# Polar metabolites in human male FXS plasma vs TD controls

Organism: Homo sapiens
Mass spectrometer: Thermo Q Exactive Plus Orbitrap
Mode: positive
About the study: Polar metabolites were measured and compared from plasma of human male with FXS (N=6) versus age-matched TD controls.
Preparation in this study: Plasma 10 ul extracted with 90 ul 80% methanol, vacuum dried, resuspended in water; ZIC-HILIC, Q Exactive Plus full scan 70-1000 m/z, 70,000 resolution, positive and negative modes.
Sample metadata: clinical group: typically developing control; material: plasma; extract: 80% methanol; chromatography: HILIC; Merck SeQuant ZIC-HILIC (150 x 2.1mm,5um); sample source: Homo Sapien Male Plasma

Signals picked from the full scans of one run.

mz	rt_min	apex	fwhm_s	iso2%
134.118	10.59	1.1e5	36	-
803.221	10.62	1.6e5	16	-
105.106	10.62	8.9e4	12	-
79.042	10.62	7.2e4	233	-
250.176	10.62	7.0e4	7	-
803.333	10.64	1.4e5	16	-
298.197	10.64	1.2e5	27	-
89.072	10.66	6.5e4	13	-
158.129	10.69	2.1e5	26	-
118.090	10.69	8.5e4	26	-
101.071	10.69	7.9e4	52	-
740.020	10.71	1.6e5	9	-
782.568	10.71	1.2e5	26	-
316.190	10.74	9.4e4	12	-
140.070	10.74	6.2e4	36	-
160.097	10.76	6.8e4	10	-
206.025	10.76	5.7e4	14	-
193.133	10.76	5.5e4	9	-
112.076	10.76	5.1e4	9	-
315.079	10.78	2.0e5	19	-
520.508	10.78	8.2e4	39	-
759.573	10.81	1.5e5	20	-
739.941	10.81	1.4e5	14	-
244.023	10.81	8.2e4	13	-
159.076	10.81	7.2e4	38	-
202.997	10.83	1.3e5	17	-
218.974	10.83	1.2e5	17	-
119.085	10.83	7.0e4	12	-
167.118	10.83	6.3e4	36	-
134.081	10.83	6.0e4	12	-
220.915	10.83	6.0e4	9	-
212.105	10.83	5.0e4	9	-
703.574	10.86	2.8e5	16	-
786.599	10.86	2.0e5	19	-
195.106	10.86	1.8e5	25	-
160.060	10.86	1.1e5	12	-
260.001	10.86	9.1e4	13	-
166.014	10.86	4.7e4	7	-
142.938	10.88	2.3e5	19	-
760.584	10.88	1.9e5	19	-
284.196	10.88	1.7e5	22	-
118.065	10.88	6.3e4	49	-
127.087	10.90	3.6e5	9	-
784.582	10.90	1.4e5	17	-
222.116	10.90	1.2e5	20	-
118.090	10.93	7.6e4	37	-
262.887	10.95	9.7e4	14	-
164.920	10.98	7.9e4	22	-
126.091	10.98	5.9e4	13	-
163.086	10.98	5.1e4	9	-
173.092	10.98	4.8e4	13	-
179.118	11.00	6.1e4	35	-
108.045	11.00	5.6e4	10	-
131.082	11.00	5.4e4	10	-
259.190	11.00	4.5e4	9	-
256.030	11.02	9.0e4	22	-
119.085	11.02	7.9e4	12	-
316.190	11.02	7.8e4	46	-
121.076	11.02	6.0e4	7	-
164.128	11.05	1.4e5	23	-
127.087	11.10	5.2e5	12	-
236.998	11.10	9.1e4	26	-
657.234	11.10	8.0e4	33	-
297.056	11.10	6.7e4	9	-
160.097	11.10	6.7e4	6	-
136.097	11.10	5.2e4	13	-
119.085	11.14	7.2e4	16	-
103.087	11.14	5.4e4	25	-
137.984	11.14	5.2e4	12	-
122.006	11.14	4.6e4	17	-
274.092	11.17	1.0e5	45	-
188.092	11.17	5.4e4	10	-
239.149	11.17	4.6e4	10	-
161.165	11.19	6.2e4	42	-
134.118	11.19	5.5e4	9	-
197.017	11.24	5.4e4	14	-
129.055	11.24	5.0e4	12	-
199.108	11.26	8.2e4	198	-
292.102	11.26	5.1e4	9	-
118.082	11.29	8.8e4	136	-
88.074	11.29	6.8e4	10	-
73.077	11.31	7.2e4	33	-
191.081	11.31	5.6e4	16	-
86.097	11.34	4.6e5	55	-
156.991	11.34	5.7e4	53	-
144.138	11.36	1.3e5	32	-
143.118	11.36	5.3e4	12	-
124.041	11.39	1.6e5	107	-
176.139	11.39	6.5e4	56	-
141.121	11.39	6.1e4	52	-
147.076	11.41	2.6e5	7	-
142.086	11.41	9.1e4	27	-
123.092	11.41	8.0e4	101	-
191.147	11.41	5.6e4	6	-
231.181	11.43	7.5e4	94	-
195.059	11.43	4.9e4	9	-
213.120	11.46	4.1e5	14	-
312.212	11.46	2.2e5	58	-
298.197	11.46	1.6e5	52	-
235.103	11.46	8.7e4	12	-
192.136	11.46	6.9e4	10	-
402.226	11.46	6.5e4	7	-
239.160	11.46	5.8e4	14	-
177.087	11.48	2.8e5	16	-
119.085	11.48	8.2e4	33	-
161.096	11.48	4.5e4	12	-
177.061	11.51	1.4e5	19	-
170.096	11.51	6.9e4	93	-
282.202	11.53	1.7e5	123	-
196.093	11.53	7.6e4	20	-
140.082	11.53	6.7e4	40	-
230.140	11.53	6.6e4	16	-
128.107	11.55	2.4e5	25	-
88.079	11.55	8.8e4	43	-
118.091	11.55	8.7e4	29	-
179.154	11.55	8.4e4	55	-
156.149	11.55	7.0e4	71	-
760.582	11.55	6.6e4	9	-
292.186	11.55	6.5e4	22	-
197.128	11.55	6.3e4	43	-
120.081	11.55	5.5e4	38	-
331.044	11.55	4.9e4	45	-
250.176	11.58	7.5e4	111	-
167.118	11.58	5.7e4	19	-
140.070	11.58	5.3e4	9	-
121.076	11.60	4.3e4	7	-
71.069	11.63	6.9e4	23	-
259.190	11.63	5.6e4	16	-
304.186	11.63	5.6e4	23	-
127.087	11.67	5.5e5	16	-
88.079	11.67	8.9e4	29	-
222.112	11.67	7.9e4	149	-
166.064	11.67	7.4e4	82	-
118.091	11.67	7.3e4	9	-
89.073	11.67	4.9e4	26	-
826.873	11.70	1.6e5	13	-
154.086	11.70	6.1e4	61	-
198.124	11.70	6.1e4	32	-
142.105	11.70	5.6e4	14	-
114.128	11.70	5.4e4	59	-
357.249	11.72	6.2e4	13	-
189.134	11.75	1.7e5	22	-
452.880	11.75	4.9e4	9	-
136.076	11.75	4.7e4	19	-
118.123	11.77	6.3e4	19	-
136.097	11.77	4.6e4	30	-
204.087	11.77	4.2e4	13	-
124.041	11.82	1.6e5	10	-
119.085	11.82	1.0e5	27	-
126.091	11.82	6.1e4	33	-
138.091	11.82	4.8e4	17	-
144.102	11.84	1.7e5	25	-
966.439	11.84	9.5e4	25	-
143.118	11.84	6.2e4	51	-
72.045	11.84	6.1e4	40	-
211.108	11.84	4.8e4	7	-
759.573	11.87	9.3e4	10	-
218.984	11.87	9.1e4	82	-
205.118	11.87	7.7e4	14	-
118.090	11.87	6.2e4	13	-
140.070	11.87	5.5e4	54	-
120.066	11.87	5.3e4	10	-
188.092	11.87	4.5e4	19	-
168.065	11.89	4.6e4	20	-
131.082	11.91	5.2e4	23	-
100.051	11.91	5.0e4	10	-
128.090	11.91	5.0e4	12	-
124.052	11.94	4.9e4	33	-
221.017	11.94	3.8e4	13	-
124.041	11.96	1.6e5	32	-
142.086	11.96	1.6e5	32	-
169.133	11.99	5.2e4	16	-
127.087	12.01	5.1e5	9	-
979.607	12.01	9.5e4	52	-
120.066	12.04	5.1e4	19	-
220.133	12.04	5.0e4	16	-
351.937	12.06	5.3e4	35	-
89.060	12.08	4.5e4	6	-
152.057	12.08	4.2e4	9	-
759.777	12.11	1.4e5	14	-
979.496	12.11	6.9e4	9	-
176.139	12.13	5.5e4	36	-
122.006	12.13	5.5e4	36	-
138.066	12.13	5.4e4	28	-
180.044	12.16	4.4e4	33	-
127.087	12.18	5.5e5	10	-
203.006	12.18	9.1e4	195	-
966.550	12.18	9.0e4	23	-
142.948	12.18	7.9e4	153	-
803.279	12.18	6.2e4	9	-
124.041	12.20	1.5e5	26	-
979.720	12.20	1.1e5	10	-
168.138	12.20	4.2e4	12	-
105.045	12.23	5.6e4	48	-
259.190	12.23	4.9e4	22	-
188.092	12.23	4.2e4	9	-
75.056	12.25	4.1e4	17	-
167.118	12.25	3.9e4	10	-
119.086	12.28	9.7e4	39	-
118.091	12.28	7.1e4	38	-
